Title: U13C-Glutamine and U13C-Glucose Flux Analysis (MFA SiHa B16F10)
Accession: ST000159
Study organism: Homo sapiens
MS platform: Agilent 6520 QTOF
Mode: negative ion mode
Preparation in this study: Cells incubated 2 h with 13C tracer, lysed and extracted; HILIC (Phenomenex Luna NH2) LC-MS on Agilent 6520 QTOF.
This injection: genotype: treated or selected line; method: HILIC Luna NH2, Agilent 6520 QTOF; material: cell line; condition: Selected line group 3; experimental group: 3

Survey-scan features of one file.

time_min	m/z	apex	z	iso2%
0.17	254.904	1.1e3	-	-
0.19	297.026	1.2e3	-	-
0.27	352.856	1.3e3	-	-
0.36	293.892	1.4e3	-	-
0.39	312.986	1.3e3	-	-
0.41	293.890	1.4e3	-	-
0.41	259.923	1.2e3	-	-
0.44	194.929	2.4e3	-	-
0.44	465.166	1.5e3	-	-
0.49	352.859	1.1e3	-	-
0.51	254.905	1.2e3	-	-
0.57	367.245	1.1e3	-	-
0.61	291.100	1.1e3	-	-
0.62	227.200	1.7e3	-	-
0.69	194.904	2.1e3	-	-
0.69	406.156	1.5e3	-	-
0.69	465.155	1.4e3	-	-
0.72	176.929	1.1e3	-	-
0.74	325.033	1.3e3	-	-
0.77	294.889	1.3e3	-	-
0.79	334.143	1.1e3	-	-
0.81	367.243	1.4e3	-	-
0.82	312.985	1.2e3	-	-
0.86	297.028	1.3e3	-	-
0.87	291.099	1.3e3	-	-
0.89	286.909	1.9e3	-	-
0.92	325.029	1.6e3	-	-
0.94	465.162	1.8e3	-	-
0.96	409.243	1.2e3	-	-
0.96	234.920	1.2e3	-	-
1.01	406.158	1.9e3	-	-
1.04	198.953	1.1e3	-	-
1.06	227.203	1.7e3	-	-
1.11	314.903	1.3e3	-	-
1.14	332.269	1.2e3	-	-
1.17	367.243	1.3e3	-	-
1.19	312.904	2.0e3	-	-
1.26	968.000	1.1e3	-	-
1.27	318.887	1.3e3	-	-
1.27	294.888	1.1e3	-	-
1.29	370.867	1.1e3	-	-
1.31	209.068	1.3e3	-	-
1.31	254.905	1.2e3	-	-
1.34	249.032	2.0e3	-	-
1.34	409.239	1.1e3	1	-
1.41	274.052	1.1e3	-	-
1.44	259.921	1.4e3	-	-
1.51	261.058	1.1e3	-	-
1.52	291.098	1.3e3	-	-
1.52	314.901	1.1e3	-	-
1.54	272.100	1.2e3	-	-
1.59	120.038	1.8e3	-	-
1.59	312.986	1.1e3	-	-
1.67	465.157	1.6e3	-	-
1.67	325.028	1.2e3	-	-
1.72	352.857	1.2e3	-	-
1.72	272.104	1.1e3	-	-
1.72	297.026	1.1e3	-	-
1.76	599.232	1.7e3	-	-
1.79	312.904	1.4e3	-	-
1.87	249.037	3.1e3	-	-
1.89	194.937	2.8e3	-	-
1.89	318.148	1.6e3	-	-
1.89	196.905	1.2e3	-	-
1.91	274.055	2.1e3	-	-
1.91	334.146	1.4e3	-	-
1.91	291.103	1.3e3	-	-
1.91	235.111	1.2e3	-	-
1.91	489.283	1.2e3	-	-
1.92	253.021	2.6e3	1	-
1.92	345.088	2.6e3	-	-
1.92	361.191	1.4e3	-	-
1.92	288.068	1.2e3	-	-
1.94	325.023	3.6e3	1	43
1.94	416.270	1.3e3	-	-
1.94	347.095	1.2e3	-	-
1.94	448.260	1.1e3	-	-
1.96	234.924	2.6e3	-	-
1.96	275.106	2.4e3	-	-
1.96	141.017	2.2e3	-	-
1.96	433.285	1.6e3	-	-
1.96	254.959	1.5e3	-	-
1.96	339.034	1.4e3	-	-
1.97	263.099	1.4e3	-	-
1.97	364.890	1.3e3	-	-
1.99	233.925	2.8e3	-	-
1.99	174.059	2.3e3	-	-
1.99	432.262	2.0e3	-	-
1.99	463.273	1.1e3	-	-
2.01	416.276	1.4e3	-	-
2.01	274.882	1.2e3	-	-
2.01	435.262	1.1e3	-	-
2.01	227.204	1.1e3	-	-
2.02	304.062	1.9e3	-	-
2.02	404.233	1.4e3	-	-
2.02	214.914	1.3e3	-	-
2.02	138.936	1.2e3	-	-
2.06	294.891	1.1e3	-	-
2.06	270.884	1.1e3	-	-
2.07	448.268	1.1e3	-	-
2.09	447.270	1.6e3	-	-
2.09	137.936	1.1e3	-	-
2.11	392.305	2.9e3	-	-
2.11	192.070	1.8e3	-	-
2.11	246.939	1.1e3	-	-
2.12	695.315	1.6e3	-	-
2.12	345.090	1.4e3	-	-
2.12	261.127	1.4e3	-	-
2.14	194.940	2.8e3	-	-
2.14	304.167	1.2e3	-	-
2.16	259.110	1.1e3	-	-
2.17	427.298	1.6e3	-	-
2.17	463.008	1.5e3	-	-
2.17	591.320	1.2e3	-	-
2.17	553.335	1.2e3	-	-
2.17	413.198	1.1e3	-	-
2.19	361.188	1.5e3	-	-
2.19	459.308	1.5e3	-	-
2.19	199.096	1.3e3	-	-
2.19	607.382	1.2e3	-	-
2.21	584.359	3.8e3	-	-
2.21	393.300	1.5e3	-	-
2.21	616.332	1.4e3	-	-
2.22	418.321	4.2e3	-	-
2.22	428.313	1.1e3	-	-
2.22	498.966	1.1e3	-	-
2.24	168.963	2.8e3	-	-
2.24	421.148	1.6e3	-	-
2.24	604.340	1.2e3	-	-
2.24	465.003	1.1e3	-	-
2.24	436.255	1.1e3	-	-
2.26	344.174	1.6e3	-	-
2.26	568.355	1.5e3	-	-
2.27	418.329	4.0e3	-	-
2.27	463.361	3.3e3	1	-
2.27	375.309	2.1e3	-	-
2.27	461.288	1.6e3	-	-
2.27	570.347	1.2e3	-	-
2.27	332.063	1.1e3	-	-
2.29	281.248	4.5e3	-	-
2.29	425.303	3.2e3	1	49
2.29	217.034	2.7e3	-	-
2.29	416.319	2.1e3	-	-
2.29	347.086	1.7e3	-	-
2.29	253.028	1.2e3	-	-
2.31	373.295	1.6e3	-	-
2.31	402.327	1.4e3	-	-
2.31	249.152	1.2e3	-	-
2.31	242.178	1.1e3	-	-
2.31	410.241	1.1e3	-	-
2.32	451.333	2.2e3	-	-
2.32	150.935	1.6e3	-	-
2.32	361.008	1.5e3	-	-
2.32	435.327	1.4e3	-	-
2.32	421.321	1.3e3	-	-
2.32	494.313	1.2e3	-	-
2.32	344.316	1.2e3	-	-
2.32	481.302	1.1e3	-	-
2.34	341.305	3.3e3	-	-
2.34	123.011	2.6e3	-	-
2.34	413.197	1.4e3	-	-
2.36	392.311	4.2e3	-	-
2.36	443.135	1.4e3	-	-
2.36	220.054	1.4e3	-	-
2.36	374.136	1.3e3	-	-
2.36	329.154	1.2e3	-	-
2.36	89.039	1.1e3	-	-
2.37	445.365	1.9e3	-	-
2.37	372.128	1.6e3	-	-
2.37	479.178	1.5e3	-	-
2.37	282.252	1.3e3	-	-
2.37	152.930	1.3e3	-	-
2.39	459.320	2.4e3	-	-
2.39	296.080	1.8e3	-	-
2.39	344.322	1.6e3	-	-
2.39	347.080	1.5e3	-	-
2.41	461.358	3.6e3	1	-
2.41	345.286	1.7e3	-	-
2.41	283.034	1.2e3	-	-
2.41	253.215	1.1e3	-	-
2.41	285.045	1.1e3	-	-
2.42	793.310	1.6e3	1	41
2.44	452.355	3.5e3	-	-
2.44	336.326	2.8e3	1	-
2.46	401.326	3.9e3	-	-
2.47	403.337	3.9e3	-	-
2.47	178.087	3.1e3	-	-
2.47	329.287	1.9e3	-	-
2.47	259.114	1.7e3	-	-
2.47	404.336	1.6e3	-	-
2.49	418.346	3.1e3	-	-
2.49	617.480	1.9e3	-	-
2.49	473.378	1.7e3	1	-
2.49	367.025	1.5e3	-	-
2.51	463.361	3.6e3	-	-
2.51	405.304	2.6e3	-	-
2.51	91.023	2.6e3	-	-
2.51	701.584	2.5e3	1	44
2.51	533.387	2.3e3	-	-
2.51	253.089	1.9e3	-	-
2.51	715.595	1.4e3	1	-
2.52	93.035	4.8e3	-	-
2.52	551.343	4.5e3	-	-
2.52	149.008	4.1e3	-	-
2.52	641.571	3.9e3	1	31
2.52	297.050	3.5e3	-	-
2.52	224.029	2.8e3	-	-
2.52	166.042	2.7e3	-	-
2.52	453.339	2.6e3	1	-
2.52	479.175	2.3e3	1	-
2.52	225.027	2.1e3	-	-
2.52	199.093	1.9e3	-	-
2.52	393.286	1.8e3	-	-
2.52	150.933	1.7e3	-	-
2.54	331.267	4.7e3	-	-
2.54	292.890	3.8e3	-	-
2.54	359.119	2.3e3	1	-
2.54	193.064	2.3e3	-	-
2.54	305.010	2.2e3	-	-
2.54	149.051	2.0e3	-	-
2.54	618.481	1.4e3	1	-
2.54	352.855	1.3e3	-	-
2.56	558.334	4.7e3	-	-
2.56	677.548	2.2e3	1	66
2.56	287.000	1.6e3	-	-
2.56	227.031	1.4e3	-	-
2.56	364.974	1.4e3	-	-
2.56	275.109	1.3e3	-	-
2.56	345.115	1.3e3	-	-
2.56	466.159	1.3e3	-	-
2.56	310.900	1.3e3	-	-
2.56	367.240	1.2e3	-	-
2.56	635.209	1.1e3	1	60
2.57	530.303	3.7e3	1	41
2.57	212.079	2.3e3	-	-
2.57	727.993	1.6e3	-	-
2.57	958.974	1.5e3	-	-
2.57	121.038	1.4e3	-	-
2.57	940.000	1.3e3	-	-
2.57	290.060	1.3e3	-	-
2.57	236.177	1.2e3	-	-
2.59	235.180	4.4e3	-	-
2.59	598.379	2.1e3	-	-
2.59	668.290	1.8e3	-	-
2.59	278.175	1.4e3	-	-
2.59	523.377	1.4e3	-	-
2.61	606.372	1.4e3	-	-
2.62	481.312	3.5e3	1	-
2.62	626.348	2.4e3	1	-
2.62	528.300	1.6e3	-	-
2.62	603.343	1.5e3	-	-
2.62	464.286	1.3e3	-	-
2.64	526.316	4.6e3	-	-
2.64	608.393	3.8e3	-	-
2.64	628.362	3.2e3	1	-
2.64	578.346	3.2e3	1	-
2.64	604.354	2.9e3	-	-
2.64	538.350	2.5e3	-	-
2.64	361.120	2.2e3	-	-
2.64	616.329	1.8e3	-	-
2.64	288.057	1.2e3	-	-
2.64	605.368	1.1e3	-	-
2.66	566.358	4.6e3	-	-
2.66	602.344	4.5e3	1	-
2.66	570.357	4.4e3	1	-
2.66	596.388	3.4e3	-	-
2.66	595.374	2.7e3	-	-
2.66	560.338	1.5e3	-	-
2.66	522.353	1.5e3	-	-
2.66	994.937	1.4e3	-	-
2.66	958.968	1.2e3	-	-
2.67	618.344	4.3e3	1	-
2.67	542.336	2.0e3	-	-
2.67	609.388	1.4e3	-	-
2.67	564.358	1.2e3	-	-
2.67	592.346	1.1e3	-	-
2.69	590.315	3.9e3	1	-
2.69	567.354	2.9e3	-	-
2.69	332.058	2.7e3	1	37
2.69	494.324	2.4e3	-	-
2.69	559.335	1.8e3	-	-
2.69	696.326	1.6e3	-	-
2.69	609.398	1.4e3	-	-
2.69	180.019	1.2e3	-	-
2.69	301.100	1.2e3	-	-
2.69	464.296	1.1e3	-	-
2.71	610.403	3.5e3	-	-
2.71	489.153	2.9e3	-	-
2.71	527.320	1.3e3	-	-
2.71	736.134	1.3e3	1	-
2.71	617.339	1.2e3	-	-
2.71	459.248	1.1e3	-	-
2.71	461.273	1.1e3	-	-
2.72	541.335	4.1e3	-	-
2.72	594.379	2.3e3	-	-
2.72	495.167	1.4e3	-	-
2.72	612.390	1.3e3	-	-
2.74	484.131	4.7e3	1	17
2.74	463.287	2.2e3	-	-
2.74	431.217	1.2e3	-	-
2.76	112.051	1.7e3	-	-
2.77	282.036	1.4e3	-	-
2.77	638.428	1.2e3	1	-
2.79	227.084	1.7e3	-	-
2.79	389.311	1.7e3	-	-
2.79	561.372	1.3e3	-	-
2.81	179.054	1.6e3	-	-
2.81	336.897	1.6e3	-	-
2.81	664.451	1.5e3	-	-
2.81	491.334	1.2e3	-	-
2.82	483.129	2.2e3	-	-
2.82	285.043	2.0e3	-	-
2.84	483.122	2.2e3	-	-
2.84	325.028	1.9e3	-	-
2.84	282.033	1.6e3	-	-
2.84	258.921	1.5e3	-	-
2.86	367.026	4.3e3	1	16
2.86	477.100	2.1e3	-	-
2.86	666.060	1.8e3	-	-
2.86	174.956	1.7e3	-	-
2.86	259.112	1.5e3	-	-
2.87	361.007	2.9e3	1	-
2.87	489.277	2.5e3	1	-
2.87	509.334	1.5e3	-	-
2.89	366.110	2.5e3	-	-
2.89	220.052	2.3e3	-	-
2.91	222.047	1.1e3	-	-
2.92	734.529	3.2e3	-	-
2.92	567.197	2.1e3	-	-
2.92	377.147	1.6e3	-	-
2.94	734.535	3.5e3	-	-
2.94	399.116	1.7e3	-	-
2.94	247.041	1.4e3	-	-
2.94	366.029	1.4e3	-	-
2.94	255.087	1.2e3	-	-
2.94	404.145	1.2e3	-	-
2.94	263.100	1.1e3	-	-
2.96	366.108	2.9e3	-	-
2.96	433.141	1.6e3	1	-
2.96	566.198	1.3e3	-	-
2.97	395.253	1.7e3	-	-
2.97	349.238	1.7e3	-	-
2.97	670.526	1.4e3	-	-
2.97	449.343	1.2e3	-	-
2.97	131.041	1.2e3	-	-
2.97	737.493	1.2e3	-	-
2.97	451.308	1.2e3	-	-
2.99	735.526	2.8e3	-	-
2.99	347.076	1.9e3	-	-
2.99	348.131	1.6e3	-	-
2.99	351.220	1.5e3	-	-
2.99	614.450	1.4e3	-	-
2.99	483.123	1.4e3	-	-
2.99	263.005	1.2e3	-	-
3.01	437.278	1.8e3	-	-
3.01	843.517	1.7e3	1	-
3.01	425.257	1.3e3	-	-
3.01	865.505	1.3e3	1	-
3.01	775.552	1.2e3	-	-
3.01	573.216	1.1e3	-	-
3.01	373.296	1.1e3	-	-
3.02	321.210	3.6e3	-	-
3.02	817.504	3.5e3	-	-
3.02	381.236	3.0e3	1	-
3.02	367.223	2.2e3	-	-
3.02	381.156	2.1e3	-	-
3.02	834.579	2.0e3	-	-
3.02	689.470	1.3e3	-	-
3.02	345.125	1.2e3	-	-
3.02	413.123	1.2e3	-	-
3.02	380.158	1.1e3	-	-
3.04	307.194	3.2e3	1	-
3.04	337.204	2.6e3	-	-
3.04	429.080	2.0e3	1	-
3.04	335.225	1.9e3	-	-
3.04	368.112	1.9e3	-	-
3.04	806.525	1.4e3	-	-
3.04	349.073	1.2e3	-	-
3.04	810.526	1.2e3	-	-
3.06	794.505	4.8e3	-	-
3.06	845.532	2.6e3	-	-
3.06	193.058	2.6e3	-	-
3.06	810.531	1.4e3	1	-
3.06	323.192	1.3e3	-	-
3.06	348.135	1.3e3	-	-
3.06	765.485	1.2e3	-	-
3.06	199.091	1.2e3	-	-
3.06	371.136	1.2e3	-	-
3.07	761.547	2.5e3	-	-
3.07	818.509	2.3e3	-	-
3.07	763.513	1.3e3	-	-
3.07	527.308	1.2e3	-	-
3.07	778.517	1.1e3	-	-
3.09	309.173	3.7e3	-	-
3.09	250.144	2.2e3	-	-
3.09	805.514	1.8e3	-	-
3.11	767.489	2.7e3	1	-
3.11	397.226	2.0e3	-	-
3.11	441.252	1.3e3	-	-
3.11	475.362	1.3e3	-	-
